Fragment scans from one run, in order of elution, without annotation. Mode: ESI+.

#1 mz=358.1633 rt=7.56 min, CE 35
212.0950 (100)

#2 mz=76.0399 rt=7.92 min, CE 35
52.4438 (4), 52.4676 (5), 52.9158 (4), 54.0572 (4), 55.8431 (5), 56.0458 (4), 57.3515 (4), 57.4084 (4), 58.5215 (5), 59.5476 (4), 62.4751 (5), 62.5066 (5), 63.7454 (5), 69.2814 (4), 69.4503 (5), 70.0940 (4), 70.2086 (4), 72.4299 (5), 74.0493 (4), 74.3520 (5), 76.0399 (100)

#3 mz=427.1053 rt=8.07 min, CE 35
86.0969 (13), 202.9771 (6), 244.0401 (100), 350.0219 (11), 368.0325 (7)

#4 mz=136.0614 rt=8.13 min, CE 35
55.9653 (8), 56.9468 (8), 74.0243 (95), 75.0278 (24), 76.0311 (99), 89.0432 (100), 90.0466 (84), 118.0344 (9), 118.0407 (43), 136.0623 (96)

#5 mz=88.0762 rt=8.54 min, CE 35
58.4353 (15), 66.8134 (14), 70.0659 (14), 72.0814 (100)

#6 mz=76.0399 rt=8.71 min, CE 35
59.2584 (41), 61.7172 (39), 62.7790 (35), 68.3279 (37), 73.7368 (42), 76.0400 (100)

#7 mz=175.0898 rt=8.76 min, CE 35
51.0684 (42), 52.0227 (45), 88.0400 (100), 113.0710 (67), 158.0816 (68), 159.0759 (64)

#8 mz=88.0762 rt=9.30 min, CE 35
65.4040 (11), 68.9413 (13), 72.0816 (100), 84.0575 (14)

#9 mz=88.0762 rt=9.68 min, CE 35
50.5430 (12), 56.4645 (12), 57.2348 (12), 72.0815 (100), 72.4233 (11)

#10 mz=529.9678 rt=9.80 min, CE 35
97.0289 (53), 136.0618 (100), 178.0726 (18), 200.9324 (43), 214.0731 (8), 216.9873 (17), 232.0832 (20), 250.0933 (22), 280.8987 (29), 296.9537 (27), 298.8968 (10), 316.9075 (29), 353.9865 (5), 376.9093 (5), 388.0505 (11), 450.0040 (7), 468.0157 (19)

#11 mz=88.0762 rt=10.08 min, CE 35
58.3161 (12), 72.0815 (100), 76.0095 (13)

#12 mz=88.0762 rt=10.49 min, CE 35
65.1037 (20), 72.0815 (100), 80.4435 (17)

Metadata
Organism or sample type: Mus musculus
Acquired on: Thermo Q Exactive Orbitrap
Preparation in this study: Tissue homogenized in 80% methanol by bead mill, serum extracted with methanol, dried and reconstituted in 50% acetonitrile; ZIC-pHILIC UHPLC on Q Exactive Orbitrap, polarity switching.
Material: fetal brain
Health: normal pregnancy (euglycemic)
Time: embryonic day 10
Treatment: 13C-glucose infusion of dam for 3 hours
Genotype: wild type dam
Project: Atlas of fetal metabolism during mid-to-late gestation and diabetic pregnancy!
